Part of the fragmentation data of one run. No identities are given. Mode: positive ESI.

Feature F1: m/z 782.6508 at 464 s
184.073|55, 264.268|8, 294.316|3, 339.289|63, 390.308|3, 392.292|31, 589.553|16, 602.584|17, 620.594|6, 641.585|71, 723.493|4, 730.573|100, 780.104|4

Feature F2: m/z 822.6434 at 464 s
184.073|97, 681.579|7, 795.669|8, 809.650|4, 813.681|79, 822.636|100

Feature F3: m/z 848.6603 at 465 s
184.073|14, 575.497|6, 681.580|7, 707.596|3, 764.602|3, 790.627|30, 809.647|5, 813.684|18, 822.637|100, 835.669|6, 848.655|90

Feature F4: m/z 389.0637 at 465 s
116.969|13, 195.036|100, 371.053|16, 389.065|4

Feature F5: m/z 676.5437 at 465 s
195.036|100, 371.054|27, 377.267|5, 379.285|12, 381.300|5, 389.063|6, 571.470|6, 599.503|5, 616.175|11, 659.529|6, 676.549|50

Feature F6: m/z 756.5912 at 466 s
184.073|5, 195.035|3, 337.274|1, 339.287|8, 364.262|2, 365.303|10, 367.319|13, 371.052|2, 377.269|2, 379.282|4, 381.300|3, 390.275|6, 392.292|6, 393.336|5, 405.299|1, 407.314|1, 418.308|5, 420.321|1, 490.329|1, 571.467|2, 599.502|3, 615.568|10, 616.175|6, 659.527|2, 676.551|16, 676.627|2, 738.578|2, 756.584|100

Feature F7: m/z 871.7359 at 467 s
184.072|13, 652.597|34, 776.591|50, 813.681|58, 835.663|100, 871.739|7

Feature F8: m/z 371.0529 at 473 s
116.968|6, 195.035|40, 268.950|3, 310.995|4, 313.275|100, 329.008|8, 371.054|39

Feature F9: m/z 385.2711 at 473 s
157.105|3, 184.857|5, 195.036|66, 257.250|4, 268.952|8, 295.004|4, 310.997|11, 313.274|100, 329.009|19, 353.044|5, 371.055|76, 385.275|42

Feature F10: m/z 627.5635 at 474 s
252.271|6, 264.269|57, 269.228|4, 282.280|8, 293.227|13, 311.237|32, 313.275|9, 327.250|3, 329.013|4, 329.245|3, 353.267|13, 354.273|15, 355.284|9, 356.287|11, 371.054|27, 381.300|5, 382.301|8, 384.319|3, 385.275|10, 522.454|11, 550.490|13, 551.503|22, 558.560|9, 576.510|7, 576.570|100, 577.535|4, 609.520|13

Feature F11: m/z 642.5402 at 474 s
264.269|6, 293.227|6, 311.238|10, 313.276|3, 353.271|5, 354.274|6, 355.288|6, 356.289|4, 371.056|4, 385.271|15, 522.458|3, 550.488|6, 551.499|4, 576.573|22, 609.524|5, 627.532|100

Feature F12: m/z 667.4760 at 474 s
264.271|5, 293.226|5, 295.193|7, 311.240|9, 313.269|3, 353.275|3, 354.280|7, 355.287|5, 356.288|5, 371.055|7, 382.301|4, 385.276|23, 522.451|5, 550.502|9, 551.496|5, 558.573|4, 576.568|24, 607.458|4, 609.529|5, 625.500|4, 625.571|6, 627.532|100, 642.528|23, 642.581|15

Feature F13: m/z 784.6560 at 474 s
184.073|100, 185.076|5, 264.267|7, 309.279|8, 579.527|3, 586.597|4, 601.513|8, 604.601|8, 618.514|16, 625.517|9, 627.540|8, 643.590|4, 667.525|25, 696.475|7, 696.652|18, 700.508|9, 700.541|6, 723.521|3, 725.506|15, 766.571|82, 766.656|35, 782.100|4

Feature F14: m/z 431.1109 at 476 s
116.968|4, 165.090|6, 195.035|70, 237.083|100, 339.290|91, 371.055|4, 429.373|30, 431.109|5

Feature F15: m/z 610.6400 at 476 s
239.238|3, 264.269|12, 265.273|15, 313.273|49, 339.288|45, 577.519|100, 577.572|21, 595.528|40

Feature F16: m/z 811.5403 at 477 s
184.073|26, 217.018|36, 617.177|8, 617.511|100, 628.596|3, 631.620|5, 649.515|6, 702.561|25, 752.527|4, 752.590|7, 793.676|15

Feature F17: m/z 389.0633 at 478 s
116.968|16, 195.036|100, 371.055|21, 389.065|5

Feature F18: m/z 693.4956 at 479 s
59.063|18, 321.211|11, 339.220|4, 341.307|18, 377.235|4, 380.295|4, 385.276|4, 576.512|5, 633.475|21, 651.538|4, 653.554|23, 669.542|5, 686.201|22, 686.571|15, 691.153|3, 691.528|100, 691.591|5

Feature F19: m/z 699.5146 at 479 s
313.206|5, 321.210|13, 339.222|13, 341.306|8, 377.235|6, 431.081|4, 576.499|4, 617.511|16, 633.477|26, 651.530|4, 653.556|10, 669.557|5, 686.200|11, 686.567|13, 686.600|5, 691.376|4, 691.526|52, 691.591|5, 693.499|29, 693.541|100

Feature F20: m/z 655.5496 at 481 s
262.252|5, 264.269|11, 357.296|5, 380.285|3, 381.294|5, 382.293|3, 550.627|100, 578.514|5, 602.584|29, 603.534|4, 620.518|17, 620.596|4, 655.557|30

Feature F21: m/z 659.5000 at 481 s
147.114|1, 149.134|1, 181.085|1, 197.080|12, 217.194|1, 231.208|1, 237.113|1, 321.208|1, 356.286|1, 357.293|1, 358.294|1, 380.288|1, 381.292|2, 382.295|1, 548.463|1, 550.626|19, 577.508|1, 578.510|2, 602.588|6, 603.522|1, 620.513|2, 620.567|1, 620.601|1, 641.494|2, 655.487|1, 655.562|14, 655.610|1, 659.502|100

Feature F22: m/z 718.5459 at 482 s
59.064|7, 184.073|25, 269.227|6, 287.236|5, 311.240|4, 341.306|100, 361.273|14, 367.322|27, 385.270|9, 425.329|4, 439.343|22, 551.501|5, 565.517|5, 577.520|12, 603.534|7, 603.557|5, 627.497|5, 627.534|17, 645.542|17, 662.576|20, 677.538|5, 677.564|8, 695.562|6, 712.236|5, 712.473|4, 712.536|8, 712.593|68, 716.254|3

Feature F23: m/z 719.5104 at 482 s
59.065|8, 184.073|10, 313.272|2, 319.198|6, 321.210|20, 337.206|3, 339.221|13, 341.304|14, 347.228|3, 367.320|4, 375.221|2, 377.234|5, 399.229|2, 406.299|2, 439.336|2, 577.516|5, 603.531|7, 604.539|3, 627.531|4, 629.250|2, 645.535|4, 659.490|41, 662.569|5, 695.554|3, 712.216|2, 712.552|2, 712.596|15, 719.513|100

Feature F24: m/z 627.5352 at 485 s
195.036|63, 237.083|83, 327.289|4, 328.294|4, 339.291|3, 340.291|6, 341.300|4, 431.116|3, 431.378|3, 433.023|3, 592.536|21, 627.536|100

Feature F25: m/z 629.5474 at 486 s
250.253|4, 252.268|3, 262.253|49, 263.257|12, 264.269|33, 265.273|7, 280.262|6, 282.281|4, 287.238|1, 313.251|2, 387.290|3, 592.549|2, 593.544|2, 598.595|2, 599.589|2, 610.593|11, 611.537|3, 611.596|9, 626.602|1, 627.544|18, 627.606|2, 629.552|100

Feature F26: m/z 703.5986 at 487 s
184.073|4, 201.166|4, 295.242|6, 313.252|17, 341.306|58, 367.324|4, 379.287|5, 381.299|11, 387.289|47, 407.314|8, 573.489|11, 601.520|12, 653.548|38, 661.545|7, 667.525|5, 668.521|3, 668.596|12, 668.644|5, 671.560|71, 678.568|42, 688.586|100

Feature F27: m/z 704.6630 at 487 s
59.064|18, 184.075|3, 202.161|1, 295.242|2, 313.256|4, 313.273|3, 339.284|1, 341.305|18, 367.318|5, 379.286|1, 381.299|5, 383.312|2, 384.320|4, 387.291|16, 407.314|5, 573.461|1, 573.485|3, 601.518|2, 628.604|3, 653.552|14, 666.654|2, 667.525|1, 668.592|9, 671.522|3, 671.556|21, 678.560|16, 688.583|38, 704.666|100

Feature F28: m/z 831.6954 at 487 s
59.064|5, 184.073|10, 287.236|2, 337.272|2, 341.307|3, 387.289|3, 392.295|2, 407.317|17, 431.307|3, 623.500|6, 633.630|2, 643.532|6, 651.650|3, 653.547|2, 668.592|2, 668.668|2, 669.663|4, 671.555|6, 678.560|5, 688.582|8, 704.567|6, 704.667|35, 711.559|4, 728.581|54, 813.688|4, 831.683|100

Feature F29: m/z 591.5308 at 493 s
69.073|1, 71.087|2, 135.117|1, 236.241|2, 250.253|10, 251.256|3, 252.266|2, 264.268|35, 265.269|4, 282.284|4, 396.064|2, 396.077|1, 530.982|3, 533.340|3, 533.350|1, 560.568|3, 572.555|4, 572.598|1, 573.385|1, 591.535|100

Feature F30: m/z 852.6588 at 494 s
184.074|6, 264.269|13, 618.619|6, 630.618|39, 632.633|5, 648.629|37, 709.532|4, 711.623|5, 810.679|100, 828.548|13, 828.684|73

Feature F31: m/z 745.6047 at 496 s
59.064|4, 184.073|4, 313.271|3, 405.303|11, 407.315|38, 409.328|13, 599.502|28, 604.535|13, 617.546|14, 629.545|4, 647.559|5, 652.585|8, 652.639|4, 669.539|28, 687.550|9, 704.582|100, 745.605|22

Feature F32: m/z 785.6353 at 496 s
184.073|61, 185.077|7, 264.269|9, 392.290|7, 394.343|10, 395.350|6, 396.359|6, 405.298|7, 407.313|22, 599.500|24, 604.536|15, 604.561|5, 614.620|23, 617.543|11, 632.630|100, 644.616|6, 652.602|8, 669.546|20, 687.582|6, 704.550|9, 704.581|57, 745.558|26, 745.604|22, 745.638|12, 755.656|9, 773.544|6, 773.592|28, 773.652|92

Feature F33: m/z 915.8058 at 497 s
811.604|4, 818.708|26, 869.675|100

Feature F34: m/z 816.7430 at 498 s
184.073|100, 185.076|18, 798.691|9, 814.117|6

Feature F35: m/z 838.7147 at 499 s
654.614|26, 655.617|49, 778.607|36, 779.610|100, 836.028|4

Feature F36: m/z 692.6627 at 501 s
59.064|9, 341.302|5, 342.311|8, 355.284|35, 381.299|85, 383.315|20, 385.274|61, 391.314|6, 393.298|22, 395.317|23, 407.310|8, 409.329|13, 419.315|6, 549.488|64, 573.491|12, 577.516|55, 587.501|7, 601.521|10, 616.594|7, 652.649|10, 654.563|100, 657.565|14, 670.545|89, 670.602|13, 670.630|10, 674.649|7, 675.581|20, 692.663|54

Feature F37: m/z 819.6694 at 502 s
184.073|13, 185.076|3, 264.269|7, 614.622|5, 632.633|3, 653.545|6, 761.583|4, 794.684|100

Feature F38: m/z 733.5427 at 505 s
184.074|8, 383.312|4, 409.330|6, 457.335|5, 580.534|10, 625.523|4, 645.534|14, 681.584|11, 681.674|6, 695.555|31, 713.570|4, 730.584|100, 733.550|23

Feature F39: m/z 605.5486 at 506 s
217.017|2, 252.269|2, 264.269|23, 265.271|9, 267.269|1, 282.279|4, 283.282|1, 411.043|2, 574.593|1, 575.593|1, 586.591|3, 587.595|3, 603.637|1, 605.552|100

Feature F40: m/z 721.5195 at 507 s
59.064|9, 630.619|5, 680.584|4, 706.596|5, 706.681|100, 721.512|14

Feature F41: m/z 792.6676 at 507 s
184.073|11, 310.310|5, 385.270|2, 467.369|6, 491.371|2, 493.389|70, 519.402|7, 551.507|3, 577.522|9, 603.532|19, 625.503|2, 625.533|4, 630.619|3, 651.532|45, 661.511|4, 706.602|4, 706.680|69, 721.510|12, 721.546|2, 721.605|38, 734.569|5, 766.566|38, 766.652|20, 775.649|2, 792.670|100

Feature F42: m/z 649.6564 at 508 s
252.268|5, 262.253|3, 264.269|54, 265.271|16, 282.280|8, 612.606|8, 613.608|9, 630.618|66, 631.621|100, 644.594|5

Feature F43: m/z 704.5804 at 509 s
339.290|20, 341.305|14, 365.305|13, 367.320|18, 383.317|4, 613.610|3, 630.616|5, 631.565|100, 649.571|5, 649.634|3, 666.604|28, 704.583|17

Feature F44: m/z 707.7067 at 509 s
59.063|36, 60.065|4, 264.268|4, 339.289|13, 341.306|11, 365.303|11, 367.323|18, 380.287|4, 383.315|11, 407.316|13, 408.321|16, 409.330|16, 410.335|18, 435.345|7, 436.350|9, 574.494|13, 601.522|6, 602.522|23, 630.545|4, 630.616|9, 631.566|100, 631.617|31, 648.638|4, 649.565|7, 649.625|7, 666.604|45, 690.573|6, 704.578|41

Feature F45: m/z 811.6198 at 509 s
149.133|1, 183.064|1, 184.073|7, 185.076|1, 197.081|2, 221.080|1, 235.096|1, 407.315|1, 408.320|1, 409.335|1, 410.333|1, 574.487|1, 602.522|2, 617.177|2, 631.566|3, 631.617|1, 666.602|1, 697.517|1, 704.578|1, 707.601|7, 707.683|13, 729.555|1, 747.572|1, 761.583|1, 779.597|12, 793.617|18, 809.048|1, 811.616|100

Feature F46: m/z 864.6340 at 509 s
184.073|6, 617.177|4, 670.610|29, 779.598|12, 793.613|19, 806.567|7, 811.610|100

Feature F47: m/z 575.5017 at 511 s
161.133|3, 163.147|2, 217.017|79, 231.212|3, 261.261|4, 263.241|4, 329.320|3, 407.312|8, 411.050|14, 411.332|2, 411.396|15, 411.421|2, 428.209|3, 428.382|2, 428.425|21, 573.711|3, 575.503|100

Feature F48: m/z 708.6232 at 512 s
407.314|10, 408.318|23, 409.324|25, 410.335|18, 411.337|14, 602.519|8, 603.523|36, 671.560|7, 671.612|12, 685.536|100, 691.574|6

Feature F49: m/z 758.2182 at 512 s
147.065|1, 184.073|2, 207.032|1, 221.084|3, 239.095|1, 266.998|1, 281.051|11, 295.103|1, 299.061|5, 326.966|1, 341.018|5, 355.069|5, 359.028|2, 408.317|1, 409.326|1, 410.335|1, 411.337|1, 415.036|5, 429.088|9, 503.106|13, 602.519|1, 603.524|2, 685.534|2, 708.604|8, 708.684|1, 741.193|1, 755.826|1, 758.220|100

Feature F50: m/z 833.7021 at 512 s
184.073|5, 281.051|6, 299.062|12, 341.021|4, 355.069|6, 359.028|8, 415.037|6, 429.088|9, 503.105|14, 758.219|100, 758.567|10, 801.577|7, 833.694|35

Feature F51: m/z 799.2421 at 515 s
217.018|54, 411.046|83, 587.053|16, 605.075|27, 742.598|5, 747.621|100, 781.083|8, 799.247|29

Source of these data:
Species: Rattus norvegicus
Preparation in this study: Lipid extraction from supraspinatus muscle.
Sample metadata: time: 60 days after surgery; health: rotator cuff tear; setting: left shoulder; material: supraspinatus muscle
Project: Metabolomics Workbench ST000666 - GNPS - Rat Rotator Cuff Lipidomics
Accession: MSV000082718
